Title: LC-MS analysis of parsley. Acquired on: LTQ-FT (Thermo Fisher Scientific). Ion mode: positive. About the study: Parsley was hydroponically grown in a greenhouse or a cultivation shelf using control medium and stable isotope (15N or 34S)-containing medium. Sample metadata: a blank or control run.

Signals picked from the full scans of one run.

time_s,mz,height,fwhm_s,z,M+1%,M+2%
6179,614.334,4.9e4,19,-,-,-
6186,804.605,2.6e4,90,1,72,-
6186,612.505,2.3e4,21,-,-,-
6186,584.474,2.1e4,25,-,-,-
6188,614.313,5.7e4,19,-,-,-
6188,643.512,2.4e4,66,-,-,-
6190,502.638,4.2e4,19,-,-,-
6190,568.479,2.9e4,37,-,-,-
6192,425.306,2.5e4,11,-,-,-
6194,552.885,4.7e4,21,-,-,-
6194,921.460,2.4e4,31,-,-,-
6196,614.304,6.1e4,12,-,-,-
6196,552.876,5.3e4,12,-,-,-
6196,540.447,2.9e4,23,1,34,-
6196,394.915,2.4e4,12,-,-,-
6198,691.090,5.1e4,15,-,-,-
6198,502.619,3.3e4,17,-,-,-
6200,510.437,2.7e4,24,-,-,-
6200,654.576,2.1e4,68,-,-,-
6202,691.121,5.0e4,12,-,-,-
6202,524.453,4.4e4,24,1,28,-
6202,501.376,4.1e4,22,1,33,-
6204,496.421,4.0e4,14,-,-,-
6204,921.477,2.4e4,70,-,-,-
6208,614.350,7.0e4,12,-,-,-
6208,552.914,6.3e4,8,-,-,-
6208,480.426,4.3e4,24,1,31,-
6208,502.650,4.2e4,10,-,-,-
6208,632.437,2.2e4,39,-,-,-
6210,457.350,5.4e4,41,1,23,-
6210,552.929,4.6e4,10,-,-,-
6210,452.395,2.5e4,24,-,-,-
6212,708.513,2.5e4,150,-,-,-
6212,466.411,2.3e4,19,-,-,-
6212,496.421,2.3e4,21,-,-,-
6214,368.603,2.2e4,20,-,-,-
6216,614.334,6.0e4,39,-,-,-
6216,691.114,5.7e4,15,-,-,-
6216,552.902,5.3e4,14,-,-,-
6216,789.840,3.6e4,35,-,-,-
